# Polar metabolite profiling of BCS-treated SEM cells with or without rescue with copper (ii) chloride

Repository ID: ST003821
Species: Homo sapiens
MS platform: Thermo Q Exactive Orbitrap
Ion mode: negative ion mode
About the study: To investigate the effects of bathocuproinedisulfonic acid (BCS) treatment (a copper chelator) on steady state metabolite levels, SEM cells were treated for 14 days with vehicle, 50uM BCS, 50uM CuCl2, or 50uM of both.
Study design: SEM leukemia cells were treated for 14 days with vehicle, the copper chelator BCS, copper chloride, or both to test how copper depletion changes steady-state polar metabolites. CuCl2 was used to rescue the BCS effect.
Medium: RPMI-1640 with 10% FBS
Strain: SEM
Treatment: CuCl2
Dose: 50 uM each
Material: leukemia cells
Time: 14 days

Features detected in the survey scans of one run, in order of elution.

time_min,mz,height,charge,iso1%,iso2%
10.71,348.026,1.2e5,-,-,-
10.71,205.052,1.2e5,-,-,-
10.71,277.037,1.2e5,-,-,-
10.71,235.014,1.1e5,-,-,-
10.73,332.031,1.2e5,-,-,-
10.73,318.015,7.0e5,-,-,-
10.73,259.023,4.8e5,-,-,-
10.73,133.055,3.2e5,-,-,-
10.76,274.025,8.4e5,-,-,-
10.76,308.993,5.8e5,1,6,-
10.76,305.032,5.2e5,1,11,-
10.76,71.014,5.1e5,-,-,-
10.76,333.028,5.0e5,1,15,-
10.76,307.048,4.6e5,-,-,-
10.76,247.026,1.9e5,-,-,-
10.76,386.970,1.6e5,-,-,-
10.76,159.011,1.2e5,-,-,-
10.76,248.041,1.2e5,-,-,-
10.76,306.052,1.2e5,-,-,-
10.76,352.983,1.1e5,-,-,-
10.78,299.015,1.2e5,-,-,-
10.78,314.965,7.9e5,-,-,-
10.78,133.018,4.8e5,-,-,-
10.78,313.969,2.3e5,-,-,-
10.78,154.996,1.6e5,-,-,-
10.78,198.004,1.4e5,-,-,-
10.78,382.550,1.4e5,-,-,-
10.78,392.943,1.4e5,-,-,-
10.78,304.036,1.2e5,-,-,-
10.81,170.994,5.7e5,-,-,-
10.86,185.009,6.0e5,-,-,-
10.86,78.959,1.7e5,-,-,-
10.86,174.947,1.2e5,-,-,-
10.86,163.076,1.2e5,-,-,-
10.88,241.036,1.3e5,-,-,-
10.88,168.991,1.1e6,-,-,-
10.88,259.046,1.1e6,1,11,-
10.88,145.014,2.4e5,-,-,-
10.88,389.074,1.8e5,-,-,-
10.88,258.921,1.6e5,-,-,-
10.88,372.971,1.2e5,-,-,-
10.88,225.004,1.1e5,-,-,-
10.91,436.976,8.0e5,-,-,-
10.91,193.992,3.5e5,-,-,-
10.91,409.099,3.1e5,1,23,-
10.91,201.041,2.5e5,-,-,-
10.91,167.035,1.9e5,-,-,-
10.91,361.018,1.4e5,-,-,-
10.91,294.994,1.2e5,-,-,-
10.91,319.031,1.2e5,-,-,-
10.93,305.052,5.4e5,-,-,-
10.93,353.053,1.1e5,-,-,-
10.93,211.025,3.9e5,-,-,-
10.93,123.045,1.9e5,-,-,-
10.93,387.058,1.7e5,1,27,-
10.93,139.040,1.7e5,-,-,-
10.93,351.057,1.5e5,-,-,-
10.93,227.020,1.4e5,-,-,-
10.93,564.965,1.3e5,1,20,-
10.93,259.057,1.1e5,-,-,-
10.93,393.067,1.1e5,1,11,-
10.95,437.979,1.7e5,-,-,-
10.95,480.982,1.6e5,-,-,-
10.95,362.994,1.2e5,-,-,-
10.96,161.009,1.3e6,-,-,-
10.96,149.009,1.2e6,-,-,-
10.96,119.035,4.4e5,-,-,-
10.96,88.988,4.1e5,-,-,-
10.96,348.026,2.4e5,-,-,-
10.96,203.020,2.0e5,-,-,-
10.96,197.009,1.7e5,-,-,-
10.96,135.971,1.7e5,-,-,-
10.96,95.014,1.5e5,-,-,-
10.96,461.037,1.4e5,-,-,-
10.96,407.008,1.1e5,-,-,-
10.98,349.022,9.4e5,1,13,-
10.98,381.049,7.4e5,1,14,3
10.98,406.032,2.0e5,-,-,-
10.98,400.021,1.3e5,-,-,-
10.98,379.033,9.2e5,-,-,-
10.98,407.028,7.4e5,-,-,-
10.98,377.016,6.8e5,1,16,-
10.98,401.017,6.4e5,1,15,-
10.98,425.038,3.8e5,-,-,-
10.98,365.017,3.5e5,1,9,-
10.98,289.033,3.5e5,1,15,-
10.98,378.037,2.8e5,-,-,-
10.98,201.004,2.0e5,-,-,-
10.98,142.999,1.8e5,-,-,-
10.98,463.053,1.7e5,1,29,-
10.98,376.021,1.7e5,-,-,-
10.98,138.986,1.5e5,-,-,-
10.98,326.974,1.3e5,-,-,-
10.98,123.902,1.2e5,-,-,-
10.98,139.023,1.2e5,-,-,-
10.98,474.973,1.2e5,-,-,-
10.98,199.991,1.2e5,-,-,-
11.00,602.988,3.2e5,-,-,-
11.00,452.987,2.0e5,1,23,-
11.00,309.992,1.6e5,-,-,-
11.00,497.056,1.2e5,-,-,-
11.01,437.019,1.8e6,1,15,4
11.01,228.997,6.7e5,1,11,-
11.01,135.024,6.1e5,-,-,-
11.01,459.001,5.8e5,1,14,-
11.01,157.012,4.6e5,-,-,-
11.01,193.035,3.0e5,-,-,-
11.01,72.993,1.8e5,-,-,-
11.01,135.022,1.7e5,-,-,-
11.01,171.030,1.5e5,-,-,-
11.03,445.004,1.3e5,-,-,-
11.03,392.016,1.1e6,-,-,-
11.03,76.970,6.4e5,-,-,-
11.03,310.988,5.1e5,-,-,-
11.03,239.004,2.8e5,-,-,-
11.03,362.993,2.4e5,-,-,-
11.03,272.041,2.2e5,-,-,-
11.03,452.992,2.0e5,1,23,-
11.03,408.031,1.7e5,-,-,-
11.03,261.149,1.6e5,-,-,-
11.03,380.036,1.4e5,-,-,-
11.03,105.758,1.3e5,-,-,-
11.03,164.057,1.2e5,-,-,-
11.03,423.259,1.2e5,-,-,-
11.03,221.155,1.1e5,-,-,-
11.05,351.038,8.7e5,-,-,-
11.06,415.037,1.2e6,1,16,-
11.06,311.062,2.8e5,-,-,-
11.06,170.958,1.4e5,-,-,-
11.06,241.145,1.3e5,-,-,-
11.06,141.092,1.1e5,-,-,-
11.06,534.969,1.1e5,-,-,-
11.08,422.963,2.7e5,-,-,-
11.08,422.975,2.3e5,-,-,-
11.08,350.042,2.2e5,-,-,-
11.08,456.993,8.1e5,1,14,-
11.08,263.944,5.7e5,-,-,-
11.08,307.048,4.4e5,1,14,-
11.08,422.993,3.8e5,-,-,-
11.08,279.053,3.6e5,-,-,-
11.08,295.067,1.9e5,-,-,-
11.08,795.057,1.9e5,-,-,-
11.08,409.044,1.6e5,-,-,-
11.08,757.968,1.6e5,-,-,-
11.08,423.249,1.5e5,-,-,-
11.08,422.791,1.3e5,-,-,-
11.08,437.038,1.2e5,-,-,-
11.08,110.025,1.2e5,-,-,-
11.08,481.046,1.2e5,-,-,-
11.10,423.082,2.9e5,-,-,-
11.11,273.025,8.1e5,-,-,-
11.11,735.983,6.2e5,-,-,-
11.11,282.020,6.1e5,-,-,-
11.11,199.025,3.4e5,-,-,-
11.11,106.996,1.6e5,-,-,-
11.11,352.041,1.4e5,-,-,-
11.11,367.487,1.3e5,-,-,-
11.11,751.965,1.2e5,-,-,-
11.13,439.053,1.5e5,-,-,-
11.13,380.053,1.9e5,-,-,-
11.13,169.087,1.9e5,-,-,-
11.15,516.973,4.8e5,2,46,-
11.15,289.115,3.3e5,-,-,-
11.15,587.030,1.6e5,-,-,-
11.15,576.921,1.1e5,-,-,-
11.16,545.968,5.0e5,1,30,18
11.16,278.952,3.6e5,2,21,-
11.16,78.959,3.5e5,-,-,-
11.16,223.046,3.5e5,-,-,-
11.16,392.904,2.9e5,1,15,-
11.16,285.025,2.1e5,-,-,-
11.16,357.047,2.0e5,-,-,-
11.16,187.098,1.7e5,-,-,-
11.16,736.985,1.7e5,1,73,-
11.16,546.502,1.7e5,2,65,-
11.16,158.925,1.7e5,-,-,-
11.16,587.980,1.7e5,-,-,-
11.16,127.040,1.3e5,-,-,-
11.16,282.522,1.1e5,-,-,-
11.18,426.022,1.7e6,1,14,-
11.18,543.935,2.5e5,-,-,-
11.18,583.966,1.2e5,-,-,-
11.18,558.912,6.7e5,1,17,-
11.18,264.474,6.5e5,-,-,-
11.18,134.047,5.6e5,-,-,-
11.18,425.038,4.6e5,-,-,-
11.18,251.041,3.4e5,-,-,-
11.18,321.027,2.5e5,-,-,-
11.18,163.040,2.5e5,-,-,-
11.18,195.030,2.4e5,-,-,-
11.18,205.160,1.9e5,-,-,-
11.18,528.459,1.7e5,1,25,-
11.18,307.031,1.5e5,-,-,-
11.18,561.948,1.2e5,-,-,-
11.21,466.943,1.3e5,-,-,-
11.21,625.939,1.2e5,1,24,-
11.23,402.995,4.6e5,-,-,-
11.23,395.023,3.9e5,1,19,-
11.23,241.012,1.0e6,1,7,-
11.23,395.027,6.0e5,1,13,-
